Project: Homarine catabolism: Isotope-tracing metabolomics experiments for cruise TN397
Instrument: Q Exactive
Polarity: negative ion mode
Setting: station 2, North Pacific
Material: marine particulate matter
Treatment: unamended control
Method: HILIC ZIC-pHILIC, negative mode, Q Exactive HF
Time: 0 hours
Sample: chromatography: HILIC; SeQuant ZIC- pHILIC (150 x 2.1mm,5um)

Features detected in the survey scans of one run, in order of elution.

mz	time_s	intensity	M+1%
68.0242	1164	5.1e4	-
61.0174	1166	5.1e5	-
211.9123	1166	5.3e4	-
61.0043	1167	1.0e5	-
136.9390	1167	6.3e4	-
134.8937	1167	5.4e4	-
122.0349	1171	3.5e5	-
61.0359	1177	1.2e5	-
90.0086	1178	4.9e5	-
119.0240	1178	2.5e5	-
117.0186	1178	1.4e5	-
80.0242	1178	7.4e4	-
176.0822	1178	6.8e4	-
196.0623	1178	6.7e4	-
141.0296	1178	6.5e4	-
119.0353	1178	6.4e4	-
158.0352	1178	6.1e4	-
155.0355	1178	6.1e4	-
177.0411	1178	5.0e4	-
117.9277	1178	5.6e4	-
153.0662	1178	5.3e4	-
82.9598	1179	6.7e4	-
94.0036	1180	1.1e5	-
97.0033	1180	6.6e4	-
272.9244	1180	6.5e4	-
93.0447	1180	6.4e4	-
99.0440	1180	4.8e4	-
103.0390	1180	4.6e4	-
122.0237	1182	5.8e4	-
205.1595	1182	5.3e4	-
169.0513	1182	5.2e4	-
99.0552	1182	4.3e4	-
94.9631	1183	5.3e4	-
149.9618	1183	4.7e4	-
76.9902	1184	2.4e5	-
214.0806	1185	9.3e4	-
173.1037	1187	2.1e5	-
117.0195	1187	9.6e4	-
188.9539	1187	8.2e4	-
176.0571	1187	6.1e4	-
127.0139	1187	4.4e4	-
199.0619	1187	4.3e4	-
90.0086	1188	4.0e5	-
158.0075	1188	3.6e5	-
125.0346	1188	3.0e5	-
140.0456	1188	2.4e5	-
138.0300	1188	1.1e5	-
110.0236	1188	9.0e4	-
176.0459	1188	6.4e4	-
147.0555	1188	6.2e4	-
137.0540	1188	5.2e4	-
85.0032	1188	4.6e4	-
177.0411	1188	4.5e4	-
134.8936	1189	6.4e4	-
211.9120	1189	5.8e4	-
131.0816	1189	5.5e4	-
181.0724	1189	4.3e4	-
210.0592	1190	1.5e5	-
115.0057	1190	4.3e4	-
107.0369	1191	8.8e4	-
155.0452	1191	4.3e4	-
92.0494	1192	1.9e5	-
61.9981	1192	1.3e5	-
141.0006	1192	1.1e5	-
172.9762	1192	1.1e5	-
93.0002	1192	6.0e4	-
61.0174	1192	5.4e5	-
132.9833	1192	3.0e5	-
76.9869	1194	5.6e5	-
96.0556	1195	1.8e5	-
199.0621	1195	5.3e4	-
217.0728	1196	6.4e4	-
143.0706	1196	5.7e4	-
88.0393	1196	5.2e4	-
214.9335	1196	5.0e4	-
170.0465	1196	4.5e4	-
203.0570	1196	4.4e4	-
237.0890	1197	4.9e4	-
214.0804	1198	8.4e4	-
108.0192	1199	3.9e5	-
147.0556	1199	7.2e4	-
169.0512	1199	5.8e4	-
232.0841	1199	5.0e4	-
127.0139	1199	5.0e4	-
126.0186	1199	4.7e4	-
215.0936	1199	4.6e4	-
76.0028	1200	1.8e5	-
114.0186	1200	1.8e5	-
115.0502	1200	5.6e4	-
112.0029	1200	5.2e4	-
208.9496	1200	4.6e4	-
94.0035	1201	1.1e5	-
118.0036	1201	5.4e4	-
241.0845	1201	4.8e4	-
243.1001	1201	4.5e4	-
103.0390	1202	4.7e4	-
99.0553	1202	4.6e4	-
61.0049	1203	7.1e4	-
137.9396	1204	1.4e5	-
61.0270	1204	1.0e5	-
61.0085	1204	9.2e4	-
158.0715	1204	5.4e4	-
164.0651	1204	5.0e4	-
190.0617	1204	4.7e4	-
135.9442	1205	3.3e5	-
191.9750	1205	4.8e4	-
207.9528	1206	4.5e4	-
180.9575	1208	8.4e4	-
94.9631	1209	5.2e4	-
61.0012	1210	2.6e5	-
119.0434	1211	4.3e4	-
114.0550	1211	4.3e4	-
229.0844	1212	5.0e4	-
203.0572	1212	4.8e4	-
232.0839	1212	4.7e4	-
117.0197	1214	1.4e5	-
119.0604	1214	1.2e5	-
107.0368	1214	1.2e5	-
172.0510	1214	7.0e4	-
61.0368	1214	6.8e4	-
225.0891	1214	6.7e4	-
185.0463	1214	6.2e4	-
141.0660	1214	6.1e4	-
126.0187	1214	5.6e4	-
121.0509	1215	5.6e5	-
150.0664	1215	5.2e5	-
138.0664	1215	3.8e5	-
116.0244	1215	3.2e5	-
186.0779	1215	2.4e5	-
140.0456	1215	2.2e5	-
198.0782	1215	1.6e5	-
173.0826	1215	1.6e5	-
160.0621	1215	1.5e5	-
135.0667	1215	1.4e5	-
147.0304	1215	1.3e5	-
94.0400	1215	1.3e5	-
185.0827	1215	9.7e4	-
164.0822	1215	9.1e4	-
93.0276	1215	8.3e4	-
170.0464	1215	7.5e4	-
147.0556	1215	7.2e4	-
190.0616	1215	6.8e4	-
99.0553	1215	6.6e4	-
168.0772	1215	6.2e4	-
172.0702	1215	5.3e4	-
96.0318	1215	4.8e4	-
109.9410	1216	5.8e4	-
188.0936	1217	5.7e4	-
80.0106	1218	4.3e4	-
66.0166	1219	6.7e4	-
119.0479	1219	4.3e4	-
144.0195	1221	4.5e4	-
80.0242	1221	7.8e4	-
210.0782	1221	7.8e4	-
153.0661	1221	5.9e4	-
109.0032	1221	5.8e4	-
203.0571	1221	5.6e4	-
156.0406	1221	5.4e4	-
102.0185	1224	4.9e4	-
61.0040	1225	8.5e4	-
215.0936	1225	5.3e4	-
124.0588	1225	4.3e4	-
125.0711	1226	7.5e4	-
143.0704	1226	5.0e4	-
61.0266	1227	7.7e4	-
84.0443	1227	6.8e4	-
115.0052	1227	5.3e4	-
151.0390	1227	4.3e4	-
114.0185	1228	1.5e5	-
214.0809	1228	1.0e5	-
146.0544	1228	9.0e4	-
164.0570	1228	4.9e4	-
147.0668	1229	3.2e5	-
146.0715	1229	2.1e5	-
61.0083	1229	1.0e5	-
162.0777	1229	9.8e4	-
68.0242	1229	7.0e4	-
182.0565	1229	5.4e4	-
61.0007	1230	5.3e5	-
131.0434	1230	4.7e4	-
227.0576	1231	5.7e4	-
137.0711	1232	5.2e4	-
123.0383	1233	8.1e4	-
180.9575	1234	5.1e4	-
159.0304	1235	9.0e4	-
240.0890	1235	5.4e4	-
180.0409	1235	4.8e4	-
206.0681	1235	4.7e4	-
178.0728	1235	4.6e4	-
220.0837	1235	4.3e4	-
123.0554	1235	5.1e5	-
124.0506	1235	5.0e5	10
137.0347	1235	2.5e5	-
146.0351	1235	2.2e5	-
202.0730	1235	1.8e5	-
110.0430	1235	1.8e5	-
117.0195	1235	1.4e5	-
161.0825	1235	1.3e5	-
184.0623	1235	1.2e5	-
135.0190	1235	8.6e4	-
